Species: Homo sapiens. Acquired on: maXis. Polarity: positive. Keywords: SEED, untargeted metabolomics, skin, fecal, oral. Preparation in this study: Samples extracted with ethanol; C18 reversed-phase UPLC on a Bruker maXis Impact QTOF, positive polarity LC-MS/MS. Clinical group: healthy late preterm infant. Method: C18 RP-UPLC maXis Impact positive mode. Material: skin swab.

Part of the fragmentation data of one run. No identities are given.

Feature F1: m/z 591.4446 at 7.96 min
	107.0522, 12
	157.1067, 14
	393.3622, 21
	411.3741, 999
	412.3778, 280
	413.3828, 50
	429.3857, 48
	430.3876, 10
	589.4460, 422
	591.4470, 33

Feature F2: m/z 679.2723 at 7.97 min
	337.1143, 210
	338.1196, 52
	365.1461, 448
	366.1494, 115
	367.1514, 17
	677.5004, 999

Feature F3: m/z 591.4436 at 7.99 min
	81.0731, 13
	133.0889, 20
	135.1211, 12
	163.1527, 13
	177.1713, 12
	317.1834, 15
	337.1121, 11
	393.3612, 10
	411.3735, 999
	412.3771, 323
	413.3782, 39
	429.3859, 37
	430.3878, 21
	589.4464, 516

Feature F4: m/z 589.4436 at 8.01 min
	81.0736, 6
	317.1777, 8
	337.1081, 6
	393.3590, 7
	411.3723, 220
	412.3770, 44
	429.3872, 6
	587.4038, 9
	589.4459, 999

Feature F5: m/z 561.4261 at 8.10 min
	87.0445, 69
	137.1098, 49
	559.3967, 999

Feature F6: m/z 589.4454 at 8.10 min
	89.0618, 21
	337.1162, 24
	411.3081, 32
	411.3746, 595
	412.3763, 149
	413.3799, 30
	429.3795, 44
	587.4045, 29
	589.4464, 999

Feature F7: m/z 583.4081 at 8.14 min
	580.3615, 25
	580.3943, 30
	580.8987, 25
	581.4037, 15
	583.4084, 999

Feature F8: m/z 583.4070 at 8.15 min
	89.0600, 21
	133.0896, 30
	175.1386, 18
	331.2251, 14
	337.1087, 19
	483.3752, 15
	505.3469, 14
	580.3929, 21
	580.9070, 23
	581.3604, 19
	581.4104, 23
	583.4076, 999

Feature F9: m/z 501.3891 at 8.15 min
	498.2865, 17
	501.3891, 999

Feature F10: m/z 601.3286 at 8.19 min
	177.0328, 23
	179.0733, 93
	180.0744, 12
	197.0839, 13
	202.9819, 9
	215.0489, 11
	241.0295, 11
	259.0408, 127
	260.0419, 13
	315.1050, 367
	316.1097, 45
	317.1099, 10
	333.1190, 9
	365.1458, 22
	371.1330, 13
	415.1278, 13
	427.1982, 11
	443.1923, 40
	444.1815, 9
	445.2080, 28
	453.1788, 9
	471.1873, 75
	472.1949, 25
	489.1960, 12
	499.2561, 103
	500.2568, 26
	501.2715, 40
	502.2743, 12
	527.2517, 163
	528.2553, 45
	529.2535, 9
	545.2666, 169
	546.2653, 51
	547.2704, 13
	599.4299, 24
	601.3275, 999

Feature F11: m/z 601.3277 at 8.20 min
	159.0214, 13
	177.0335, 31
	179.0729, 128
	180.0761, 10
	197.0806, 18
	213.0342, 12
	215.0504, 9
	241.0293, 12
	259.0410, 160
	260.0434, 17
	315.1051, 384
	316.1082, 49
	365.1460, 11
	369.1150, 13
	371.1310, 11
	397.1136, 12
	415.1231, 13
	427.1962, 19
	443.1922, 36
	444.1957, 10
	445.2029, 14
	453.1749, 11
	471.1896, 116
	472.1920, 24
	489.2001, 15
	499.2586, 121
	500.2620, 31
	501.2739, 52
	502.2751, 12
	527.2536, 163
	528.2540, 40
	545.2650, 146
	546.2687, 49
	547.2692, 9
	599.4348, 14
	601.3267, 999

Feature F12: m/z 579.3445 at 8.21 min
	134.9887, 13
	145.0050, 13
	152.9990, 68
	162.9832, 86
	180.9938, 418
	181.9990, 24
	188.9986, 16
	191.0175, 31
	199.0056, 65
	207.0111, 23
	216.9961, 65
	219.0110, 76
	220.0104, 14
	235.0059, 353
	236.0114, 21
	237.0582, 97
	244.9912, 173
	245.9951, 17
	263.0022, 999
	264.0040, 83
	265.0103, 20
	275.0747, 25
	281.0126, 41
	291.0702, 43
	293.1232, 45
	319.0667, 138
	320.0651, 15
	337.0754, 31
	337.1103, 18
	347.1382, 16
	375.1271, 48
	393.1410, 45
	421.2136, 13
	449.2045, 73
	450.2107, 24
	505.2642, 14

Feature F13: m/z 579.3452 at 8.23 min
	134.9892, 19
	145.0087, 20
	152.9966, 61
	162.9834, 66
	180.9942, 418
	181.9980, 28
	183.0002, 10
	188.9987, 21
	191.0155, 24
	199.0053, 48
	207.0092, 27
	216.9965, 86
	219.0103, 74
	235.0060, 325
	236.0098, 17
	237.0110, 11
	237.0588, 83
	238.0601, 10
	244.9912, 194
	245.9930, 19
	263.0022, 999
	264.0052, 86
	265.0089, 17
	275.0778, 22
	281.0123, 36
	291.0726, 43
	293.1230, 32
	319.0663, 136
	320.0718, 25
	337.0790, 32
	347.1368, 14
	375.1317, 47
	393.1435, 44
	449.2060, 67
	450.2066, 19

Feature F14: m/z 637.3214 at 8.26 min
	147.1204, 77
	189.1667, 12
	239.0542, 30
	283.1151, 11
	295.1160, 34
	325.2077, 18
	337.0325, 234
	337.1132, 15
	338.0411, 23
	393.0975, 334
	394.1007, 51
	395.0977, 11
	449.1576, 11
	469.1296, 34
	470.1324, 12
	525.1937, 313
	526.1985, 96
	527.1986, 21
	581.2578, 999
	582.1631, 11
	582.2612, 314
	583.2656, 56
	637.3221, 409

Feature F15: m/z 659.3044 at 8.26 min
	136.0660, 12
	391.1720, 14
	584.2691, 14
	601.3234, 13
	639.3397, 12
	657.4729, 114
	659.3038, 999

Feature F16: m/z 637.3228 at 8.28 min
	147.1202, 73
	148.1208, 12
	189.1688, 13
	227.0504, 13
	239.0544, 43
	261.0011, 14
	283.1190, 11
	295.1169, 21
	325.2069, 18
	337.0318, 293
	337.1156, 15
	338.0374, 29
	355.0463, 13
	393.0974, 382
	394.1014, 73
	469.1285, 57
	470.1386, 12
	525.1942, 329
	526.1964, 85
	527.2001, 27
	581.2571, 999
	582.2606, 341
	583.2626, 45
	637.3211, 347

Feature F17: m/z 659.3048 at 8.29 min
	391.1738, 21
	656.4009, 25
	657.4785, 101
	659.3044, 999

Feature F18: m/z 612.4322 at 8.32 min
	283.2697, 27
	609.4307, 42
	610.4144, 31
	612.4305, 999

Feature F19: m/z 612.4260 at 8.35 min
	117.0934, 11
	259.0403, 13
	283.2690, 19
	315.1036, 15
	337.1083, 15
	609.3488, 33
	609.3997, 17
	609.9191, 15
	610.3537, 16
	612.4279, 999

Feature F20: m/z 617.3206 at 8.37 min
	179.0715, 71
	259.0416, 97
	269.1423, 94
	269.9447, 38
	270.1405, 43
	275.0379, 57
	289.9494, 44
	315.1024, 352
	316.1107, 62
	317.1698, 44
	331.1017, 47
	331.9556, 39
	333.1167, 50
	337.1136, 41
	351.1514, 44
	351.9661, 72
	373.9784, 58
	389.1788, 119
	393.9766, 118
	413.9931, 107
	415.9774, 95
	455.9936, 118
	476.0042, 182
	478.0014, 315
	515.2509, 63
	520.0283, 39
	540.0187, 702
	543.2443, 89
	558.0291, 239
	561.2589, 132
	613.9323, 242
	614.4489, 107
	615.4517, 89
	617.3218, 999

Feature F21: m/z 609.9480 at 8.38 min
	267.1621, 593
	606.4099, 999
	607.4214, 979
	608.4089, 686

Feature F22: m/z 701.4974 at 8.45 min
	310.2834, 19
	337.1136, 26
	365.1464, 51
	698.5129, 18
	699.4299, 21
	699.4637, 25
	701.4984, 999

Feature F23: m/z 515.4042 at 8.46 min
	495.3554, 32
	512.3645, 38
	513.3665, 38
	515.4019, 999

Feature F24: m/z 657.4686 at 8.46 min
	337.1179, 22
	338.1132, 16
	655.4462, 16
	657.4688, 999

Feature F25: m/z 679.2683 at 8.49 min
	309.2816, 19
	337.0572, 15
	337.1127, 523
	338.1162, 88
	339.1172, 24
	365.1440, 999
	366.1468, 240
	367.1525, 47
	677.4635, 43

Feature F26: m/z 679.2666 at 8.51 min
	309.2869, 29
	337.1122, 513
	338.1163, 114
	339.1223, 28
	365.0647, 13
	365.1447, 999
	366.1479, 221
	367.1516, 26
	677.4525, 28

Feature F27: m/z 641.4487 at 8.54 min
	117.0942, 18
	325.2084, 92
	326.2185, 26
	337.1117, 65
	338.1127, 24
	639.4022, 27
	641.4490, 999

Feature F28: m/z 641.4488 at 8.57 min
	175.1377, 9
	305.1621, 12
	325.2078, 32
	326.2133, 12
	337.1103, 24
	447.3042, 9
	639.4263, 17
	641.4491, 999

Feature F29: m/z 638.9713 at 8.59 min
	117.0921, 291
	175.1359, 349
	309.2852, 301
	325.2059, 999
	337.1114, 555
	447.3039, 505
	505.3489, 285
	563.3849, 204
	621.4293, 309
	637.4125, 418
	637.4579, 380

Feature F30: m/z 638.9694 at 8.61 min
	175.1384, 394
	313.2029, 671
	325.2057, 999
	337.1164, 938
	636.4214, 410
	637.3982, 420
	637.4502, 604

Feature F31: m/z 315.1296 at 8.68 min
	105.0349, 306
	149.0630, 999
	150.0650, 100
	204.8930, 32

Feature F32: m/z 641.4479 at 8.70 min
	305.1600, 46
	325.2032, 167
	337.1130, 122
	485.3515, 43
	641.4457, 999

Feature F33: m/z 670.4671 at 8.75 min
	365.1399, 15
	366.1480, 14
	447.3007, 16
	667.4182, 38
	667.5259, 27
	668.4128, 30
	668.5326, 19
	670.4689, 999

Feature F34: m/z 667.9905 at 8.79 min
	117.0906, 383
	175.1320, 398
	233.1792, 543
	325.2056, 451
	389.2584, 562
	447.2974, 926
	563.3979, 669
	664.4649, 999
	665.4506, 524
	665.5163, 795

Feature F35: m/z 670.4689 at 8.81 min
	117.0956, 9
	157.1112, 8
	186.1263, 11
	313.2040, 6
	337.1093, 8
	407.2135, 9
	447.2985, 9
	563.3947, 8
	617.3282, 9
	621.4318, 9
	667.4196, 14
	667.4852, 12
	667.9577, 8
	668.4312, 10
	670.4688, 999

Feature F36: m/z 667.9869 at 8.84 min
	337.1106, 496
	365.1433, 540
	447.3012, 999
	664.4816, 577
	665.4285, 664
	665.4941, 682
	666.4774, 626

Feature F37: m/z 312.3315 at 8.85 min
	88.0759, 110
	105.0358, 260
	149.0614, 791
	312.3327, 999

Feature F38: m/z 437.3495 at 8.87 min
	135.1177, 28
	149.1385, 22
	287.2422, 33
	419.3405, 52
	437.3494, 999

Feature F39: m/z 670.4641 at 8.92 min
	197.0120, 37
	337.1064, 74
	365.1395, 54
	366.1550, 40
	407.2074, 58
	667.4185, 181
	667.5251, 65
	668.4081, 63
	668.5377, 42
	670.4673, 999

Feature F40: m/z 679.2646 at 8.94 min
	87.0444, 17
	108.0868, 16
	117.0890, 19
	157.1248, 17
	175.1368, 24
	309.2323, 12
	337.1114, 405
	338.1152, 89
	339.1149, 17
	365.1435, 999
	366.1458, 205
	367.1487, 19
	676.4463, 12
	677.4404, 17
